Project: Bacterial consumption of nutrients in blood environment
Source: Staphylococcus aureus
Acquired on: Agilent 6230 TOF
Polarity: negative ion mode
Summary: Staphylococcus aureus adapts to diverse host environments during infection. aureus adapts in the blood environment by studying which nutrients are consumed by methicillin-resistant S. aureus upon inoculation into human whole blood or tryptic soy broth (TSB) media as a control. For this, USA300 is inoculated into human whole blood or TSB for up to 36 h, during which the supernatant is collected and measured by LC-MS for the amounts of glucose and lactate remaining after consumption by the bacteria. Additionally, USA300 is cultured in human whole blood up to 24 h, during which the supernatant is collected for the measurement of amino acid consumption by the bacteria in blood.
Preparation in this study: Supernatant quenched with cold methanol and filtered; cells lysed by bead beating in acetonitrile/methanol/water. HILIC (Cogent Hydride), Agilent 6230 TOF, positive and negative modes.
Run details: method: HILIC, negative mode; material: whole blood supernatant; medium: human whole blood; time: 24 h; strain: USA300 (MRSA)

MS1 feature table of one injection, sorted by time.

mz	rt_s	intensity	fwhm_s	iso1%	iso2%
500.854	1012	5.8e3	18	-	-
438.879	1013	9.5e3	80	-	-
250.962	1013	9.3e3	25	-	-
318.932	1014	8.8e3	42	-	-
276.924	1014	6.4e3	59	-	-
506.863	1015	8.6e3	36	-	-
234.916	1015	7.8e3	25	-	-
582.848	1015	7.8e3	8	-	-
336.920	1015	6.2e3	20	-	-
290.932	1016	1.1e4	19	-	-
240.932	1017	1.1e4	57	-	-
532.831	1017	6.4e3	12	-	-
362.884	1018	1.6e4	37	-	-
90.136	1018	1.4e4	7	-	-
362.934	1018	9.5e3	20	-	-
466.874	1019	7.4e3	28	-	-
205.963	1019	6.6e3	11	-	-
446.870	1019	6.6e3	102	-	-
484.867	1019	6.1e3	7	-	-
98.966	1020	1.2e4	38	-	-
236.943	1020	7.0e3	5	-	-
294.899	1021	9.1e3	13	-	-
1021.598	1022	1.1e4	6	-	-
283.002	1022	9.0e3	6	-	-
250.959	1022	8.5e3	10	-	-
352.915	1022	8.3e3	20	-	-
462.853	1022	6.6e3	5	-	-
486.860	1023	6.9e3	5	-	-
534.851	1023	6.3e3	12	-	-
268.973	1023	6.2e3	36	-	-
484.872	1024	7.7e3	36	-	-
524.828	1024	6.2e3	56	-	-
528.840	1024	6.0e3	6	-	-
656.881	1025	8.3e3	171	-	-
335.929	1025	7.4e3	59	-	-
290.998	1025	7.4e3	78	-	-
514.845	1025	6.5e3	11	-	-
290.936	1026	1.2e4	13	-	-
338.902	1027	7.6e3	18	-	-
214.025	1027	6.2e3	46	-	-
155.005	1028	2.6e4	28	-	-
206.957	1028	6.9e3	11	-	-
476.860	1028	6.3e3	27	-	-
434.868	1028	5.8e3	64	-	-
211.959	1029	1.0e4	11	-	-
209.933	1030	1.8e4	8	-	-
209.970	1030	1.8e4	8	-	-
122.975	1030	6.8e3	100	-	-
344.912	1033	5.9e3	33	-	-
456.885	1034	7.6e3	15	-	-
258.919	1035	8.4e3	13	-	-
360.887	1035	7.8e3	30	-	-
400.895	1035	6.1e3	12	-	-
362.888	1036	1.6e4	11	-	-
196.945	1036	1.3e4	121	-	-
289.941	1036	9.4e3	45	-	-
294.897	1036	8.8e3	9	-	-
534.856	1036	6.7e3	8	-	-
326.909	1036	5.9e3	25	-	-
352.912	1037	7.5e3	11	-	-
211.956	1038	9.5e3	7	-	-
474.881	1038	8.0e3	77	-	-
468.866	1038	6.4e3	23	-	-
234.920	1039	7.8e3	29	-	-
454.861	1040	8.1e3	70	-	-
436.877	1040	8.0e3	72	-	-
582.850	1040	7.7e3	8	-	-
336.924	1040	6.1e3	6	-	-
258.923	1041	8.8e3	11	-	-
209.933	1042	1.9e4	26	-	-
290.932	1042	9.6e3	16	-	-
474.878	1042	7.1e3	4	-	-
466.869	1042	6.1e3	5	-	-
528.833	1042	5.9e3	16	-	-
438.880	1043	1.0e4	28	-	-
195.935	1043	7.2e3	18	-	-
177.945	1043	6.8e3	70	-	-
212.953	1044	1.1e4	13	-	-
473.891	1044	6.0e3	82	-	-
318.930	1045	6.9e3	6	-	-
322.922	1046	7.1e3	10	-	-
490.875	1047	8.4e3	10	-	-
258.920	1048	9.4e3	32	-	-
422.860	1048	7.3e3	16	-	-
446.873	1048	6.9e3	39	-	-
362.934	1049	9.5e3	19	26	-
452.857	1049	7.4e3	44	-	-
175.967	1049	6.7e3	45	-	-
360.891	1050	7.6e3	46	-	-
534.855	1051	6.6e3	13	-	-
116.956	1051	6.3e3	17	-	-
212.957	1052	1.4e4	12	-	-
308.924	1052	9.1e3	93	-	-
338.903	1052	6.6e3	31	-	-
294.946	1052	6.5e3	24	-	-
448.861	1052	6.0e3	118	-	-
318.935	1053	1.1e4	19	-	-
306.926	1053	8.4e3	50	-	-
456.881	1053	8.3e3	34	-	-
190.932	1053	7.7e3	21	-	-
